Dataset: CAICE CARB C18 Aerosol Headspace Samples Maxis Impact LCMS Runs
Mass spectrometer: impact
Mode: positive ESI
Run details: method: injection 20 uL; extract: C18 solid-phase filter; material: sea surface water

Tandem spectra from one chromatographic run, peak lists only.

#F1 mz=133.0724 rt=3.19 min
92.052:100 131.060:47 131.076:34 108.986:30 91.043:26 93.056:24 115.055:24 118.054:24 104.040:21 117.052:21

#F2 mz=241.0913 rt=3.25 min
226.075:100 198.080:65 169.077:45 177.007:24 227.075:24 170.087:21 98.042:18 135.084:15 239.152:14 164.137:13

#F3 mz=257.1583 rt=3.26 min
131.061:100 132.069:92 199.124:36 187.123:32 145.078:19 171.095:16 133.071:13 173.107:12 215.155:11 146.082:11

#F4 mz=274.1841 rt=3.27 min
257.167:100 229.172:55 132.070:37 258.173:34 145.078:18 226.070:9 133.076:9 124.892:8 132.963:7 172.104:7

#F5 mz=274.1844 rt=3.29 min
257.166:100 229.171:65 145.076:55 132.070:50 258.168:34 131.062:25 146.082:22 159.095:22 230.170:19 158.085:17

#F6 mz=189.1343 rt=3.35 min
132.069:100 131.061:18 145.077:11 133.072:7 146.085:6 119.060:4 160.111:3 159.095:3 92.050:2 120.062:2

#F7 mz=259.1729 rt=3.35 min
241.172:100 109.101:43 132.069:40 133.076:33 243.149:13 242.176:12 131.061:11 215.155:9 145.077:7 185.109:5

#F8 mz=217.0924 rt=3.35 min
157.076:100 171.093:60 143.060:44 169.077:37 170.086:33 129.044:27 145.076:27 144.068:27 130.045:22 199.087:17

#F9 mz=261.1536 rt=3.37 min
243.151:100 132.069:45 215.156:37 145.077:22 244.154:15 131.060:12 133.075:12 216.159:8 241.171:7 109.101:7

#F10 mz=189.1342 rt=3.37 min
132.069:100 131.060:23 145.073:16 133.074:8 132.022:5 119.062:4 134.079:4 120.068:4 50.935:4 159.095:4

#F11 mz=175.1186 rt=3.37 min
132.067:100 131.060:22 145.078:15 133.075:12 146.083:9 158.080:5 159.091:5 105.073:4 64.915:4 91.074:4

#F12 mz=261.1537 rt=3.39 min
243.151:100 132.069:63 215.156:50 145.077:23 131.060:19 244.155:17 133.074:10 216.159:7 158.085:5 171.093:4

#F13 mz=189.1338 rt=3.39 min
132.068:100 159.094:21 131.060:15 145.076:14 132.975:12 146.083:12 133.071:12 174.119:12 102.029:11 143.056:11

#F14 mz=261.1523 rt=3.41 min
243.151:100 132.069:74 145.077:40 215.155:34 133.076:20 131.061:16 159.058:15 244.152:14 98.975:13 241.172:8

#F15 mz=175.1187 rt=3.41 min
132.069:100 131.061:26 145.077:25 133.074:6 159.095:5 157.076:5 132.155:5 48.969:4 146.082:4 105.055:4

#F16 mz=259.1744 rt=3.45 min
241.172:100 133.076:85 132.068:77 109.101:59 145.076:55 131.061:40 159.092:26 242.174:17 185.108:17 171.092:17

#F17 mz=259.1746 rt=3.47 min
241.172:100 132.068:84 133.076:84 109.101:74 145.077:53 131.061:28 185.108:22 159.092:21 242.174:20 172.098:13

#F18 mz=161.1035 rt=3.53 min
132.068:100 131.061:41 119.060:12 130.067:12 145.078:12 101.024:12 99.981:11 92.054:10 104.051:10 143.061:9

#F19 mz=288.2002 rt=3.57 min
271.182:100 243.187:26 272.185:20 132.067:19 145.077:10 244.191:8 131.057:7 133.072:6 173.105:6 171.088:6

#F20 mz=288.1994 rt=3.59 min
271.182:100 243.186:26 132.067:24 145.078:21 272.186:15 173.110:9 244.187:6 133.072:6 158.082:6 253.174:5

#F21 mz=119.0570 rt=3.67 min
119.061:100 92.048:15 93.054:8

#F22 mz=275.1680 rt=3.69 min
257.166:100 132.068:52 229.174:34 258.170:33 145.076:33 230.172:10 119.064:9 159.095:8 172.100:7 131.061:7

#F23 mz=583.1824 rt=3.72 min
325.111:100 301.109:51 337.109:50 271.099:49 283.098:46 338.107:40 326.111:33 259.095:30 133.066:27 302.113:25

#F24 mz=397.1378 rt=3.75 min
277.109:100 247.097:52 361.127:31 278.114:28 379.138:23 315.120:14 301.109:14 248.102:14 261.117:14 331.118:13

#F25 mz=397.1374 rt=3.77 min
277.107:100 247.097:71 361.130:42 278.112:33 301.106:28 248.103:23 287.128:21 315.122:21 206.054:20 259.099:17

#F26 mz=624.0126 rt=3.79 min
622.028:100 540.005:11 558.013:5 477.992:4 455.988:4 457.983:3 393.973:3 475.993:3 415.976:3 413.981:3

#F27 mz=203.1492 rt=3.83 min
132.069:100 145.078:57 131.061:32 133.077:14 117.044:10 163.050:9 114.944:9 54.905:8 145.038:8 91.053:8

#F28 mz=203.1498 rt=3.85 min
132.068:100 131.062:41 146.083:35 145.076:33 133.075:14 120.088:14 119.061:14 145.003:13 134.098:12 98.975:12

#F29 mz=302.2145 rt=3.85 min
285.199:100 257.204:46 286.204:34 132.067:26 133.077:13 171.089:9 131.059:9 258.203:8 284.213:8 145.077:6

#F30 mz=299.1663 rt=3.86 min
285.197:100 132.068:35 257.203:29 145.075:9 183.093:9 166.157:9 281.163:9 158.085:7 284.236:7 243.190:7

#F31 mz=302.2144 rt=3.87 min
285.197:100 257.202:17 286.200:16 132.068:11 258.203:9 145.080:7 131.062:6 119.059:5 285.726:5 271.197:4

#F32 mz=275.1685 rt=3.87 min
243.151:100 215.156:37 244.154:24 132.069:21 145.077:11 131.060:7 216.160:7 201.138:4 133.072:4 146.083:4

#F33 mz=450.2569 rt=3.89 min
155.108:100 109.101:28 137.097:19 156.111:11 253.182:11 271.192:6 145.050:4 254.184:3 138.100:2 110.105:2

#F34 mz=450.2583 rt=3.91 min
155.108:100 109.101:40 137.097:19 253.181:15 156.111:13 271.192:5 110.103:4 99.043:4 99.079:4 225.186:3

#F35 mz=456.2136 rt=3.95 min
135.049:100 134.071:86 360.749:82 376.867:73 347.106:69 253.887:68 322.989:68 331.655:68 329.078:65 105.081:63

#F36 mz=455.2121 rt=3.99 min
341.119:100 109.101:87 156.107:57 220.038:47 111.107:36 157.109:34 202.079:33 380.229:32 195.087:31 217.072:31

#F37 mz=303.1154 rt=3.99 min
185.076:100 285.120:91 273.124:62 286.114:59 272.109:58 185.030:54 271.106:50 259.094:46 214.021:43 285.187:42

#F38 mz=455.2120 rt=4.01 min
139.112:100 330.993:37 237.183:26 355.229:25 346.936:25 104.991:24 320.189:24 167.106:24 353.175:23 159.117:23

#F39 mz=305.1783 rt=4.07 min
255.150:100 287.178:48 288.179:36 157.075:24 145.078:20 132.067:19 131.056:18 256.150:17 173.107:13 263.104:11

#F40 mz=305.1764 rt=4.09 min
255.150:100 287.180:97 159.056:44 158.082:34 256.158:27 132.065:26 171.093:24 213.136:23 273.168:21 288.181:21

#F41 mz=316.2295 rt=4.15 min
299.214:100 271.219:31 300.217:25 132.069:13 145.079:9 272.221:8 146.083:5 187.126:4 201.137:4 301.218:3

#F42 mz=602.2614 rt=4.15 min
153.019:100 297.060:32 315.072:24 171.029:18 316.078:15 154.021:12 155.108:8 127.041:5 253.177:5 172.033:5

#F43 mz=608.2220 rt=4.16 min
541.300:100 313.690:79 387.061:70 300.084:66 346.880:66 255.032:63 104.993:62 184.082:57 354.001:54 444.927:54

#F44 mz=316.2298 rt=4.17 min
299.213:100 271.217:36 300.215:24 132.067:11 281.193:6 187.120:5 301.213:5 185.108:5 159.092:4 272.225:4

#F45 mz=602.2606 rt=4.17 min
153.019:100 154.020:24 297.060:19 171.030:15 82.876:12 315.073:11 126.166:10 61.968:10 359.063:10 253.982:10

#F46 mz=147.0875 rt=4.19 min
132.069:100 131.060:30 133.073:11 119.059:6 120.066:3 130.860:2 54.980:2 115.874:2 130.065:2 114.906:2

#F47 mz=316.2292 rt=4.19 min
299.213:100 271.218:39 131.061:32 300.215:29 159.079:20 166.893:17 236.117:17 279.203:17 202.138:16 239.057:16

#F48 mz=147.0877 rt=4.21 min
132.068:100 131.061:38 119.060:15 133.071:12 104.049:4 95.954:3 110.868:3 111.989:3 98.981:2 97.882:2

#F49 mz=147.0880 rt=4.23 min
132.068:100 131.062:52 119.059:13 133.074:9 104.049:7 120.064:5 92.044:4 118.065:3 47.993:3 119.027:3

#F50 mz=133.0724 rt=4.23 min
92.049:100 131.068:45 118.055:34 121.083:33 93.869:32 93.046:28

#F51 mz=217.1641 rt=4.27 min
132.068:100 145.078:46 98.974:31 119.066:15 116.981:14 171.096:13 112.850:12 199.102:12 114.951:11 160.094:11

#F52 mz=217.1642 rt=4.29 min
132.069:100 145.076:36 98.976:31 146.084:29 159.093:18 131.057:14 110.961:13 119.058:13 133.073:11 106.064:9

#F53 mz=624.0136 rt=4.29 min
622.029:100 540.006:12 558.016:6 477.989:4 475.993:4 393.968:3 455.983:3 351.961:2 478.993:2 290.932:2

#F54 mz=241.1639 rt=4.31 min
132.067:100 133.076:79 109.101:72 98.975:46 116.983:24 198.088:17 92.048:16 186.114:16 238.986:16 173.113:15

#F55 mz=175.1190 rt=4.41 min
132.069:100 131.060:26 145.075:18 133.071:11 98.975:10 159.089:6 92.045:5 119.060:4 109.943:3 173.106:3

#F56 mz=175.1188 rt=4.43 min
132.068:100 131.061:41 145.076:16 133.071:12 104.054:5 156.977:5 169.011:4 136.820:4 134.961:4 81.918:4

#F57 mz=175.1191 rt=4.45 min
132.068:100 131.060:49 145.078:18 133.071:17 119.056:6 121.907:6 159.090:5 146.083:4 173.099:4 129.071:4

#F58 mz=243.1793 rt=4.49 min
132.068:100 133.075:26 131.061:21 145.075:18 159.093:14 187.124:13 185.107:7 173.110:6 157.080:5 171.088:5

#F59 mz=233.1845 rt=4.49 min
217.161:100 133.101:26 161.103:21 201.128:20 131.087:20 147.080:18 202.141:17 218.164:17 162.098:16 204.153:16

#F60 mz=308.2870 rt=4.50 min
290.286:100 291.288:32 112.110:16 166.156:14 233.184:11 248.247:10 116.081:8 249.106:8 292.296:8 91.055:8

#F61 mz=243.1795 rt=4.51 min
132.069:100 131.061:29 133.076:27 145.076:21 159.093:16 98.975:9 173.106:7 187.126:7 134.079:5 185.104:5

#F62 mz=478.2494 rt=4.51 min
155.107:100 109.101:28 173.045:24 156.109:19 127.040:15 271.193:13 109.028:13 137.096:11 253.180:9 101.020:9

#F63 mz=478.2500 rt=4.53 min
155.108:100 109.101:37 156.110:16 137.096:13 127.039:13 109.033:11 271.192:11 110.105:8 173.046:8 253.178:7

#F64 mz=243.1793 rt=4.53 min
132.068:100 98.975:42 133.076:35 131.063:32 187.128:28 157.073:17 134.083:15 117.063:15 150.129:14 100.970:14

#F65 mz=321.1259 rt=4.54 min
285.116:100 261.114:82 272.105:49 273.111:30 303.126:29 262.121:27 286.119:24 274.119:19 193.046:14 145.030:14

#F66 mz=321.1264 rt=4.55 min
261.116:100 285.113:96 272.107:58 273.117:27 185.070:27 119.058:26 303.125:25 223.129:24 167.062:24 259.093:23

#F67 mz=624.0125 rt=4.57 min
622.028:100 540.007:21 475.996:6 558.018:5 393.972:5 477.985:4 455.986:4 331.957:3 413.976:3 351.964:3

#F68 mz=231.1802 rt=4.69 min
132.069:100 145.077:68 146.084:28 133.073:20 119.059:16 187.116:9 131.058:8 159.094:8 67.052:6 68.048:6

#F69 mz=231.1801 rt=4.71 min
132.069:100 145.075:54 119.060:24 131.063:21 133.070:21 132.962:18 146.082:11 171.087:10 203.156:10 127.975:9

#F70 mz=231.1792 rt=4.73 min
132.067:100 145.075:38 133.069:26 175.133:22 168.128:20 132.096:19 131.090:19 158.080:18 119.839:17 159.102:16

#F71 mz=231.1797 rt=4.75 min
132.068:100 137.100:37 145.077:35 147.094:35 159.089:35 198.124:35 132.958:34 173.101:32 184.103:32 148.938:31

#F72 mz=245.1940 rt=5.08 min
145.076:100 131.059:87 119.063:63 132.069:56 133.079:45 98.977:44 130.992:44 47.911:42 157.079:42 207.070:42

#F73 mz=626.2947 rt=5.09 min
177.057:100 623.027:38 145.027:34 339.105:22 321.094:13 541.024:13 476.985:13 624.035:13 161.140:10 450.519:10

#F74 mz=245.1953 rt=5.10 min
132.069:100 131.065:59 145.077:50 102.972:31 143.068:25 109.065:23 185.111:22 196.094:22 105.030:22 133.096:22

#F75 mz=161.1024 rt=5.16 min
132.069:100 145.079:50 131.061:43 146.084:25 133.080:23 132.105:23 98.973:19 147.087:18 102.023:18 133.064:16

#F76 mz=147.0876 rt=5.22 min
132.069:100 131.060:55 133.071:8 119.061:8 104.051:3 99.064:3 120.064:3 145.081:3 118.057:3 89.961:3

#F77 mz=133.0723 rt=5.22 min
92.050:100 98.971:56 51.011:42 106.068:42 131.059:41 130.860:40 117.061:38 49.897:37 118.050:31

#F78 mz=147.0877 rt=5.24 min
132.069:100 131.061:39 119.060:7 104.049:6 133.069:5 77.101:3 104.065:3 118.050:3 112.869:3 130.948:2

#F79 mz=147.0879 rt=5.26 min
132.069:100 131.061:44 119.059:10 133.071:6 92.050:4 126.133:2 93.068:2 144.004:2 94.120:2 121.962:2

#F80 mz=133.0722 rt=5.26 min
133.076:100 45.048:12 131.083:11 118.054:9 92.065:8 93.048:8 92.047:8 116.051:8 131.062:7 90.867:7

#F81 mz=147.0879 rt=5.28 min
132.069:100 131.061:40 119.060:13 133.073:11 92.050:6 120.064:6 104.047:4 76.046:4 119.033:3 52.979:3

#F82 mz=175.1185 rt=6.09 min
132.069:100 131.060:18 133.073:16 145.075:10 146.082:8 159.095:8 119.062:7 157.078:5 115.961:4 121.044:4

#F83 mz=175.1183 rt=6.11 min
132.069:100 131.061:34 119.059:11 159.095:11 133.073:9 145.079:7 132.105:6 97.953:6 61.049:5 117.990:5

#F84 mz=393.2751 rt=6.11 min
376.261:100 377.264:19 292.202:16 302.190:12 209.128:6 219.128:3 275.175:3 303.190:3 378.265:3 293.190:2

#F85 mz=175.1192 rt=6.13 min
132.069:100 131.060:59 133.074:26 145.077:22 119.059:13 98.993:7 98.975:7 119.092:7 173.108:5 104.050:5

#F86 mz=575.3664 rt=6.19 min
325.228:100 326.233:42 195.107:19 393.292:17 267.210:16 445.837:14 205.163:13 553.868:13 531.399:12 292.132:11

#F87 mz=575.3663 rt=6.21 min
325.230:100 326.235:28 251.168:13 184.117:11 107.084:10 235.861:10 185.116:9 219.166:9 215.805:9 353.893:9

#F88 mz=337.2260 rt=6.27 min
251.170:100 256.960:90 127.036:86 135.116:85 127.059:83 142.935:80 173.100:80 192.185:80 133.071:78 232.180:78

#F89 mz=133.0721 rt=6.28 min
131.060:100 92.048:95 118.050:44 105.066:39 130.085:38

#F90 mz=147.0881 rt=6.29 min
132.068:100 131.060:42 119.063:25 133.070:10 104.048:8 118.975:3 145.078:3 118.907:3 93.054:3 88.938:3

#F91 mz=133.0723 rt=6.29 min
133.076:100 92.051:22 65.080:12 93.050:11 118.072:10 131.063:10 121.099:8 105.067:7 121.042:6 118.053:4

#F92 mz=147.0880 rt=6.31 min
132.069:100 131.061:48 119.062:15 133.068:11 104.046:7 77.073:5 120.062:4 119.088:4 145.089:4 135.917:3

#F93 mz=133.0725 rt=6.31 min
131.060:100 92.050:85 103.069:68 93.121:67 105.079:56 118.050:54 91.053:51 117.065:46

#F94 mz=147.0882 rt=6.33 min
132.069:100 131.062:37 133.072:10 119.060:10 104.051:6 118.051:5 92.048:3 134.028:3 145.078:3 82.991:3

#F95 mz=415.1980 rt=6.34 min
119.087:100 107.086:30 120.093:25 135.080:19 231.956:17 266.926:17 147.094:17 261.176:15 337.987:14 313.930:14

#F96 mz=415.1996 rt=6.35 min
119.086:100 135.080:38 107.086:13 144.092:8 254.988:8 380.222:8 133.064:7 63.021:7 119.005:7 204.116:7

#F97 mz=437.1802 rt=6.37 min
304.128:100 202.939:93 259.132:93 303.121:93 371.866:91 433.976:89 281.133:87 104.993:84 118.966:84 192.963:84

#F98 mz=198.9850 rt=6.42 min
98.974:100 120.961:15 177.997:14 128.958:13 143.023:13 116.985:12 195.007:12 150.970:12 146.950:12 156.079:12

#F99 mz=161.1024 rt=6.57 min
132.068:100 131.061:45 145.076:18 146.090:13 133.073:12 143.073:10 100.956:10 119.059:10 90.891:9 94.975:8

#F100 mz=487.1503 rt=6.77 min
323.160:100 250.955:15 266.891:13 332.960:11 378.970:11 165.089:10 365.889:10 166.977:10 258.937:10 303.008:10

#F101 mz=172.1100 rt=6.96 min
132.068:100 131.059:36 145.079:26 119.057:15 128.963:12 125.970:11 172.110:11 46.939:11 127.135:10 158.077:9

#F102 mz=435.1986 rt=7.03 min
321.143:100 115.074:61 221.056:32 141.091:27 322.148:25 222.060:15 203.043:14 141.148:12 146.983:12 128.957:12

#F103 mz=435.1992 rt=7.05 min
321.145:100 115.076:31 221.054:30 146.981:23 322.154:9 203.042:9 186.997:8 387.241:7 88.998:7 117.084:7

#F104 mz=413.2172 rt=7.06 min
115.075:100 262.984:16 266.921:14 167.006:13 251.028:12 281.887:12 116.077:11 351.298:11 155.128:11 177.009:11

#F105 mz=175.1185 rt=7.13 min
132.068:100 131.061:36 145.077:13 133.074:13 159.093:12 98.976:11 119.062:9 146.082:7 116.984:5 84.997:5

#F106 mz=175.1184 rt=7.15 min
132.069:100 131.061:72 145.076:33 119.060:12 98.975:10 146.091:9 133.070:9 118.051:9 160.092:8 142.973:7

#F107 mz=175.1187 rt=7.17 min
132.068:100 131.060:41 159.094:19 119.062:18 98.975:15 145.076:15 133.071:13 144.833:6 118.052:6 121.068:6

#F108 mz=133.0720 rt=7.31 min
131.062:100 104.046:31 92.051:28 118.052:28 93.058:22 88.861:20 124.981:19

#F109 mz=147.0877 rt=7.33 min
132.068:100 131.061:42 119.064:17 133.070:8 104.049:7 103.040:4 120.066:3 62.069:3 57.073:3 75.054:3

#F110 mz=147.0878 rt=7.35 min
132.069:100 131.059:57 133.074:16 119.061:13 92.052:7 104.048:4 134.076:4 106.062:4 105.061:3 131.954:3

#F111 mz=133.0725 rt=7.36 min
104.054:100 106.078:100 60.037:83 92.052:81 93.043:76 117.901:74 119.057:74 107.899:57

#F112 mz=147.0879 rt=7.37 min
132.069:100 131.061:49 119.061:26 104.047:8 92.050:6 133.081:5 119.903:3 72.877:3 66.891:3 86.987:3

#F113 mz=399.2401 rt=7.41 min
199.075:100 143.011:62 98.984:36 299.163:24 125.001:23 243.100:15 200.074:11 151.017:9 300.165:9 144.014:6

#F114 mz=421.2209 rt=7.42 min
321.145:100 146.982:59 221.056:43 322.150:15 203.044:14 141.089:5 323.149:3 222.056:2 204.047:2 265.093:2

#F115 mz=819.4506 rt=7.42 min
421.234:100 422.237:20 321.145:10 423.238:3 146.982:2 221.056:1 400.254:1

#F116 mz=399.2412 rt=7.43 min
199.075:100 98.984:45 143.011:31 125.001:19 299.164:16 200.081:9 300.173:6 225.088:5 101.095:4 243.101:4

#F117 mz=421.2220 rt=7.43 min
321.146:100 146.983:53 221.057:49 322.150:15 203.047:13 222.057:5 120.966:3 241.179:3 141.090:3 147.987:3

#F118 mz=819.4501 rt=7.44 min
421.235:100 422.236:22 321.146:11 423.242:3 146.981:2 221.057:2 203.046:1 322.145:1 400.255:1 424.240:1
